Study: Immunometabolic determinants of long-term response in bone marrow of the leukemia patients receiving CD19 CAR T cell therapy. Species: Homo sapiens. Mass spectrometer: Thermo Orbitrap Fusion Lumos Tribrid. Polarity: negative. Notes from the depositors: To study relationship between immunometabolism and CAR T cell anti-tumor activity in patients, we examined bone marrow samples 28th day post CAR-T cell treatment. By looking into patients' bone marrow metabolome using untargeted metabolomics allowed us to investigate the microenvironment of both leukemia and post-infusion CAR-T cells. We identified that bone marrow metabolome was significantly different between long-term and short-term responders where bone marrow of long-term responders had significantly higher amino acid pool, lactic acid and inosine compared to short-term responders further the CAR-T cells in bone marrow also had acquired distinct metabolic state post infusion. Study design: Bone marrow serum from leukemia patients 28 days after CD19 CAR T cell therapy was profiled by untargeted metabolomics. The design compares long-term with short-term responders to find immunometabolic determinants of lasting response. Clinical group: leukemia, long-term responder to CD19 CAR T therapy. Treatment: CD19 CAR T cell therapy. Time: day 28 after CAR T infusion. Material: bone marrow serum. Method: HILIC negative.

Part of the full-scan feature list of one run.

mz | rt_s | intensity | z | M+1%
347.2229 | 93 | 2.2e5 | - | -
169.0176 | 93 | 1.4e5 | - | -
364.0748 | 94 | 8.4e5 | 1 | 24
224.0680 | 94 | 2.7e5 | - | -
417.2651 | 94 | 1.4e5 | - | -
136.0404 | 94 | 1.2e5 | - | -
317.2487 | 94 | 1.1e5 | - | -
555.4266 | 94 | 9.5e4 | - | -
323.1866 | 94 | 9.3e4 | - | -
267.1966 | 94 | 8.6e4 | - | -
284.2232 | 94 | 8.1e4 | - | -
495.3692 | 94 | 7.8e4 | - | -
283.1915 | 94 | 1.0e6 | 1 | 16
129.0308 | 94 | 1.0e6 | - | -
345.2800 | 94 | 6.7e5 | 1 | 23
225.0646 | 94 | 3.0e5 | - | -
271.1915 | 94 | 2.6e5 | - | -
245.0671 | 94 | 1.5e5 | - | -
357.2648 | 94 | 1.5e5 | - | -
180.1030 | 94 | 1.2e5 | - | -
448.0094 | 94 | 1.2e5 | - | -
87.0451 | 94 | 1.1e5 | - | -
293.2488 | 94 | 1.1e5 | - | -
475.3056 | 94 | 9.3e4 | - | -
249.1860 | 94 | 8.2e4 | - | -
179.0714 | 94 | 8.0e4 | - | -
173.1183 | 95 | 6.6e5 | 1 | 13
487.2736 | 95 | 4.8e5 | 1 | 35
452.3104 | 95 | 4.6e5 | - | -
447.3122 | 95 | 3.2e5 | - | -
521.3488 | 95 | 2.8e5 | 1 | 38
473.2885 | 95 | 2.0e5 | - | -
183.0298 | 95 | 1.7e5 | - | -
420.2091 | 95 | 1.4e5 | - | -
96.9600 | 95 | 1.3e5 | - | -
450.1348 | 95 | 1.2e5 | - | -
386.1723 | 95 | 1.1e5 | - | -
377.2336 | 95 | 9.6e4 | - | -
224.1009 | 95 | 9.5e4 | - | -
239.0754 | 95 | 1.6e5 | - | -
282.9790 | 95 | 1.4e5 | - | -
519.3696 | 95 | 1.2e5 | - | -
485.7437 | 95 | 1.1e5 | - | -
323.0902 | 95 | 1.0e5 | - | -
343.2644 | 95 | 1.0e5 | - | -
187.1340 | 96 | 1.5e6 | 1 | 10
135.0451 | 96 | 9.9e5 | - | -
297.2072 | 96 | 9.6e5 | 1 | 18
228.1604 | 96 | 3.4e5 | - | -
449.3275 | 96 | 2.7e5 | - | -
211.0836 | 96 | 2.6e5 | - | -
224.0746 | 96 | 2.3e5 | - | -
307.1301 | 96 | 1.9e5 | - | -
357.1015 | 96 | 1.9e5 | - | -
171.0775 | 96 | 1.8e5 | - | -
229.1445 | 96 | 1.6e5 | - | -
611.2886 | 96 | 1.5e5 | - | -
308.1951 | 96 | 1.4e5 | - | -
267.0907 | 96 | 1.3e5 | - | -
602.3472 | 96 | 1.2e5 | - | -
192.0337 | 96 | 1.2e5 | - | -
484.7362 | 96 | 1.1e5 | - | -
112.9992 | 96 | 9.8e4 | - | -
194.9886 | 96 | 9.1e4 | - | -
537.2508 | 96 | 9.0e4 | - | -
603.8499 | 96 | 9.0e4 | - | -
343.2127 | 96 | 8.8e4 | - | -
345.2069 | 96 | 8.5e4 | - | -
157.0870 | 96 | 1.2e6 | 1 | 9
223.0977 | 96 | 8.2e5 | - | -
449.1314 | 96 | 5.0e5 | - | -
107.0502 | 96 | 4.3e5 | - | -
515.3051 | 96 | 2.2e5 | - | -
195.0448 | 96 | 1.8e5 | - | -
191.0198 | 96 | 1.2e5 | - | -
209.0138 | 96 | 1.2e5 | - | -
427.1977 | 96 | 9.6e4 | - | -
339.2183 | 96 | 9.3e4 | - | -
259.1300 | 96 | 8.0e4 | - | -
224.0785 | 97 | 9.5e4 | - | -
604.3604 | 97 | 9.0e4 | - | -
94.9950 | 97 | 9.0e4 | - | -
295.1915 | 97 | 8.1e5 | 1 | 20
331.1914 | 97 | 5.6e5 | 1 | 23
155.0714 | 97 | 3.1e5 | - | -
226.0675 | 97 | 2.1e5 | - | -
369.2647 | 97 | 1.6e5 | - | -
357.2071 | 97 | 1.5e5 | - | -
597.2731 | 97 | 1.1e5 | - | -
115.0764 | 97 | 9.8e4 | - | -
209.1182 | 97 | 9.6e4 | - | -
485.2384 | 97 | 7.9e4 | - | -
307.1916 | 98 | 7.5e5 | - | -
471.7286 | 98 | 2.5e5 | 2 | 51
265.0633 | 98 | 1.8e5 | - | -
435.2393 | 98 | 1.3e5 | - | -
603.3477 | 98 | 1.3e5 | - | -
473.3487 | 98 | 1.1e6 | 1 | 28
221.0820 | 98 | 2.3e5 | - | -
341.9661 | 98 | 2.3e5 | - | -
351.2181 | 98 | 1.0e5 | - | -
445.1905 | 98 | 9.0e4 | - | -
330.2369 | 99 | 1.3e5 | - | -
761.5821 | 99 | 1.2e5 | - | -
271.9630 | 99 | 9.2e4 | - | -
148.0768 | 99 | 8.3e4 | - | -
192.0666 | 100 | 2.2e5 | - | -
172.0880 | 100 | 4.1e5 | - | -
216.0778 | 100 | 3.6e5 | - | -
599.2884 | 100 | 3.0e5 | 1 | 44
343.1914 | 100 | 7.1e4 | - | -
211.0295 | 101 | 9.0e5 | - | -
130.0661 | 101 | 8.4e5 | - | -
329.2335 | 101 | 6.3e5 | - | -
582.3781 | 101 | 3.6e5 | - | -
112.0153 | 101 | 3.6e5 | - | -
213.0451 | 101 | 2.3e5 | - | -
506.3254 | 101 | 1.9e5 | - | -
471.1877 | 101 | 1.5e5 | - | -
412.2862 | 101 | 7.5e4 | - | -
123.9020 | 101 | 7.4e4 | - | -
157.0507 | 101 | 7.3e4 | - | -
174.0560 | 101 | 8.9e5 | 1 | 14
243.0557 | 101 | 8.0e5 | 1 | 10
156.0237 | 101 | 6.3e5 | - | -
212.0374 | 101 | 3.4e5 | - | -
108.0203 | 101 | 2.4e5 | - | -
263.0231 | 101 | 2.1e5 | - | -
331.2645 | 101 | 1.7e5 | - | -
255.1027 | 101 | 1.6e5 | - | -
221.0668 | 101 | 9.4e4 | - | -
184.0186 | 101 | 9.1e4 | - | -
652.4202 | 101 | 8.2e4 | - | -
407.1693 | 101 | 8.0e4 | - | -
219.0155 | 102 | 1.5e5 | - | -
151.0707 | 102 | 7.1e4 | - | -
217.0030 | 102 | 7.0e4 | - | -
178.2955 | 103 | 1.3e5 | - | -
508.3406 | 103 | 1.2e5 | - | -
256.0591 | 103 | 9.0e4 | - | -
232.5609 | 103 | 7.8e4 | - | -
155.0018 | 103 | 8.0e5 | - | -
195.0663 | 103 | 2.7e5 | - | -
161.0455 | 103 | 1.4e5 | - | -
248.9604 | 103 | 8.4e4 | - | -
605.4070 | 104 | 1.6e5 | - | -
297.1248 | 104 | 8.3e4 | - | -
310.0505 | 105 | 6.6e5 | 1 | 16
143.0713 | 105 | 3.0e5 | - | -
364.1193 | 105 | 1.7e5 | - | -
91.0553 | 105 | 1.0e5 | - | -
132.0454 | 105 | 8.3e4 | - | -
281.1758 | 105 | 3.1e5 | 1 | 18
551.3961 | 105 | 7.6e4 | - | -
111.0312 | 105 | 7.4e4 | - | -
484.7364 | 105 | 7.0e4 | - | -
257.1759 | 106 | 9.2e5 | 1 | 16
155.0615 | 106 | 4.1e5 | - | -
214.1448 | 106 | 1.3e5 | - | -
507.2240 | 106 | 4.2e5 | 1 | 30
271.0936 | 106 | 1.2e5 | - | -
466.3622 | 107 | 8.0e4 | - | -
196.9943 | 107 | 7.7e4 | - | -
186.1217 | 107 | 7.0e4 | - | -
212.1292 | 107 | 1.6e5 | - | -
345.1708 | 107 | 1.2e5 | - | -
361.2750 | 108 | 7.0e4 | - | -
319.1916 | 108 | 2.8e5 | 1 | 25
160.9373 | 108 | 2.7e5 | - | -
470.2586 | 109 | 7.5e5 | 1 | 28
305.1759 | 109 | 3.7e5 | 1 | 20
125.0356 | 109 | 2.5e5 | - | -
337.0751 | 109 | 9.5e4 | - | -
367.0373 | 109 | 8.8e4 | - | -
379.1213 | 109 | 8.7e4 | - | -
156.9910 | 109 | 8.7e4 | - | -
169.0408 | 109 | 8.6e4 | - | -
353.2161 | 109 | 7.3e4 | - | -
167.0866 | 109 | 5.6e5 | 1 | 16
269.1758 | 109 | 2.4e5 | - | -
83.0251 | 109 | 2.0e5 | - | -
394.0562 | 109 | 1.1e5 | - | -
323.0902 | 110 | 3.1e5 | 1 | 23
163.0401 | 110 | 3.0e5 | - | -
393.1322 | 110 | 1.7e5 | - | -
325.2023 | 110 | 1.3e5 | - | -
267.1602 | 110 | 1.1e5 | - | -
331.0607 | 111 | 6.4e5 | 1 | 16
93.0094 | 111 | 1.1e5 | - | -
178.2964 | 111 | 1.0e5 | - | -
461.1240 | 111 | 8.3e4 | - | -
76.9700 | 111 | 1.0e5 | - | -
114.9899 | 111 | 7.5e4 | - | -
158.9467 | 112 | 1.2e5 | - | -
95.9522 | 112 | 9.8e4 | - | -
239.0854 | 113 | 2.6e5 | 2 | 21
268.9973 | 113 | 1.3e5 | - | -
400.2495 | 113 | 1.3e5 | - | -
211.0724 | 114 | 1.0e6 | 1 | 11
160.9373 | 114 | 2.6e5 | - | -
160.9433 | 114 | 1.7e5 | - | -
112.9550 | 114 | 7.7e4 | - | -
255.1602 | 116 | 6.6e5 | 1 | 15
599.2887 | 116 | 2.5e5 | 1 | 35
223.0976 | 116 | 1.8e5 | - | -
279.0988 | 116 | 1.8e5 | - | -
317.1758 | 116 | 1.1e5 | - | -
176.0717 | 116 | 8.3e4 | - | -
187.0281 | 116 | 7.4e4 | - | -
463.3070 | 117 | 3.1e5 | 1 | 32
253.1347 | 117 | 2.2e5 | - | -
281.1145 | 117 | 1.4e5 | - | -
216.8537 | 117 | 1.3e5 | - | -
147.0299 | 117 | 1.5e5 | - | -
343.1915 | 117 | 7.7e4 | - | -
223.1340 | 118 | 1.8e5 | - | -
204.9998 | 118 | 1.1e5 | - | -
160.9373 | 119 | 2.7e5 | - | -
129.0645 | 119 | 2.2e5 | - | -
367.2491 | 119 | 2.1e5 | - | -
341.2335 | 119 | 1.8e5 | - | -
625.3927 | 119 | 1.4e5 | - | -
274.5257 | 119 | 7.9e4 | - | -
267.1238 | 119 | 8.8e5 | 1 | 16
228.9808 | 119 | 1.9e5 | - | -
389.0913 | 119 | 1.1e5 | - | -
385.1667 | 119 | 8.1e4 | - | -
219.0775 | 120 | 4.2e5 | 1 | 15
259.1914 | 120 | 1.5e5 | - | -
212.0621 | 120 | 1.0e5 | - | -
183.0663 | 120 | 7.9e4 | - | -
159.0564 | 120 | 7.3e4 | - | -
257.0779 | 121 | 1.8e5 | - | -
268.9735 | 121 | 1.2e5 | - | -
101.0608 | 121 | 6.8e5 | - | -
187.0144 | 121 | 1.7e5 | - | -
207.0510 | 121 | 1.5e5 | - | -
261.1344 | 121 | 1.0e5 | - | -
248.9604 | 121 | 7.5e4 | - | -
222.9919 | 122 | 1.4e5 | - | -
227.0924 | 122 | 7.6e4 | - | -
265.0305 | 122 | 7.5e4 | - | -
298.0150 | 123 | 1.1e6 | 1 | 17
624.3895 | 123 | 4.3e5 | - | -
171.0564 | 123 | 3.3e5 | - | -
243.1601 | 123 | 2.8e5 | - | -
648.3894 | 123 | 1.6e5 | - | -
652.4203 | 123 | 1.1e5 | - | -
303.0722 | 123 | 1.1e5 | - | -
480.2791 | 123 | 1.0e5 | - | -
387.1821 | 123 | 1.3e6 | 1 | 23
211.0588 | 123 | 9.8e5 | - | -
650.4048 | 123 | 1.6e5 | - | -
474.9645 | 123 | 9.6e4 | - | -
292.1039 | 123 | 7.6e4 | - | -
111.0200 | 124 | 5.8e5 | - | -
85.0659 | 124 | 1.7e5 | - | -
297.0747 | 124 | 1.1e5 | - | -
269.1394 | 124 | 7.0e4 | - | -
172.0404 | 124 | 4.4e5 | - | -
300.5858 | 125 | 7.3e4 | - | -
166.9936 | 125 | 7.3e4 | - | -
97.0295 | 125 | 8.9e4 | - | -
199.1088 | 126 | 1.4e5 | - | -
288.0185 | 126 | 7.1e4 | - | -
267.0850 | 127 | 3.6e5 | - | -
300.0844 | 127 | 1.7e5 | - | -
530.3023 | 127 | 1.1e5 | - | -
307.1036 | 127 | 5.4e5 | 1 | 12
113.0608 | 127 | 7.8e4 | - | -
329.1758 | 128 | 1.5e5 | - | -
283.9994 | 129 | 2.2e5 | - | -
400.0422 | 129 | 1.8e5 | - | -
147.9465 | 129 | 1.1e5 | - | -
123.9020 | 129 | 1.1e5 | - | -
134.0472 | 129 | 8.3e4 | - | -
164.0353 | 130 | 1.7e5 | - | -
451.2342 | 131 | 3.0e5 | 1 | 30
366.1347 | 131 | 1.2e5 | - | -
263.9498 | 131 | 2.2e5 | - | -
178.2965 | 131 | 1.1e5 | - | -
285.8879 | 131 | 1.1e5 | - | -
450.1345 | 131 | 1.1e5 | - | -
149.9448 | 131 | 7.3e4 | - | -
343.2491 | 132 | 1.5e5 | - | -
299.1865 | 132 | 1.0e5 | - | -
274.5256 | 132 | 9.6e4 | - | -
253.0412 | 132 | 9.4e4 | - | -
391.2128 | 132 | 1.3e5 | - | -
265.9469 | 133 | 8.1e4 | - | -
274.0245 | 133 | 2.8e5 | - | -
405.2650 | 134 | 1.9e5 | - | -
297.1704 | 134 | 8.1e4 | - | -
293.0768 | 134 | 1.1e5 | - | -
137.8918 | 134 | 7.1e4 | - | -
288.0128 | 135 | 1.9e5 | - | -
610.3734 | 135 | 1.0e5 | - | -
199.1703 | 135 | 8.5e4 | - | -
471.1134 | 135 | 7.9e4 | - | -
253.0694 | 135 | 7.4e4 | - | -
212.9109 | 136 | 1.6e5 | - | -
227.9732 | 136 | 2.5e5 | - | -
100.9259 | 137 | 1.1e5 | - | -
178.8153 | 137 | 9.1e4 | - | -
95.9522 | 137 | 8.2e4 | - | -
214.0205 | 137 | 7.0e4 | - | -
99.9257 | 137 | 7.9e5 | - | -
315.1462 | 137 | 2.6e5 | - | -
484.7358 | 137 | 1.5e5 | - | -
186.1136 | 137 | 1.2e5 | - | -
603.3477 | 137 | 1.2e5 | 2 | 75
251.0959 | 137 | 1.1e5 | - | -
257.9473 | 137 | 9.3e4 | - | -
484.2304 | 137 | 8.5e4 | - | -
138.9707 | 137 | 7.5e4 | - | -
505.3136 | 137 | 7.4e4 | - | -
285.9998 | 138 | 1.2e6 | - | -
111.0451 | 138 | 1.0e6 | - | -
280.1272 | 138 | 1.0e6 | 1 | 13
291.1999 | 138 | 2.6e5 | - | -
114.9492 | 138 | 2.5e5 | - | -
401.0881 | 138 | 2.4e5 | - | -
104.0099 | 138 | 1.4e5 | - | -
302.1092 | 138 | 1.4e5 | - | -
227.1652 | 138 | 1.1e5 | - | -
255.1141 | 138 | 1.0e5 | - | -
98.9491 | 138 | 9.0e4 | - | -
187.0513 | 138 | 8.5e4 | - | -
176.0353 | 138 | 8.1e4 | - | -
195.1391 | 138 | 7.5e4 | - | -
337.2034 | 138 | 7.4e4 | - | -
159.9392 | 139 | 1.5e6 | - | -
136.8917 | 139 | 7.8e5 | - | -
94.9807 | 139 | 7.1e5 | - | -
119.9760 | 139 | 5.7e5 | - | -
179.0382 | 139 | 4.6e5 | - | -
263.9399 | 139 | 3.0e5 | - | -
581.3662 | 139 | 1.9e5 | - | -
285.2071 | 139 | 1.8e5 | - | -
298.1197 | 139 | 1.8e5 | - | -
98.0247 | 139 | 1.8e5 | - | -
365.2677 | 139 | 1.6e5 | - | -
167.0350 | 139 | 1.6e5 | - | -
162.9824 | 139 | 1.6e5 | - | -
485.7432 | 139 | 1.4e5 | - | -
365.2333 | 139 | 1.4e5 | - | -
355.1584 | 139 | 1.4e5 | - | -
243.9920 | 139 | 1.4e5 | - | -
299.1490 | 139 | 1.3e5 | - | -
337.2364 | 139 | 1.2e5 | - | -
114.9363 | 139 | 1.2e5 | - | -
145.0507 | 139 | 1.1e5 | - | -
132.9002 | 139 | 1.0e5 | - | -
113.9943 | 139 | 8.0e4 | - | -
179.0714 | 139 | 8.0e4 | - | -
193.1596 | 139 | 7.2e4 | - | -
182.0319 | 139 | 7.2e4 | - | -
341.2067 | 139 | 7.1e4 | - | -
135.8947 | 139 | 2.6e5 | - | -
269.0820 | 139 | 1.6e5 | - | -
199.0070 | 139 | 1.4e5 | - | -
383.1895 | 139 | 1.2e5 | - | -
527.3956 | 139 | 1.0e5 | - | -
116.0353 | 139 | 1.0e5 | - | -
94.9950 | 139 | 9.2e4 | - | -
142.9441 | 139 | 8.5e4 | - | -
119.0169 | 140 | 1.0e6 | - | -
225.0645 | 140 | 8.7e5 | - | -
145.0870 | 140 | 3.1e5 | - | -
246.0750 | 140 | 1.9e5 | - | -
227.1288 | 140 | 1.6e5 | - | -
154.0371 | 140 | 1.5e5 | - | -
194.9058 | 140 | 1.5e5 | - | -
250.9654 | 140 | 1.2e5 | - | -
433.2808 | 140 | 9.6e4 | - | -
276.9658 | 140 | 9.4e4 | - | -
105.0162 | 140 | 8.9e4 | - | -
254.9612 | 140 | 8.1e4 | - | -
242.1762 | 140 | 1.5e6 | - | -
312.1721 | 140 | 1.1e6 | - | -
309.1710 | 140 | 8.5e5 | 1 | 20
224.0679 | 140 | 5.8e5 | - | -
340.2033 | 140 | 5.3e5 | - | -
283.0799 | 140 | 5.1e5 | 1 | 18
220.1469 | 140 | 4.5e5 | - | -
217.0424 | 140 | 4.2e5 | - | -
118.9268 | 140 | 4.2e5 | - | -
232.9247 | 140 | 3.5e5 | - | -
228.1604 | 140 | 3.4e5 | - | -
146.0459 | 140 | 3.0e5 | - | -
248.0801 | 140 | 2.8e5 | - | -
222.1582 | 140 | 2.7e5 | - | -
127.9989 | 140 | 1.9e5 | - | -
341.1962 | 140 | 1.8e5 | - | -
152.0353 | 140 | 1.7e5 | - | -
173.0091 | 140 | 1.6e5 | - | -
112.9992 | 140 | 1.6e5 | - | -
256.9608 | 140 | 1.6e5 | - | -
299.2592 | 140 | 1.5e5 | - | -
214.1449 | 140 | 1.4e5 | - | -
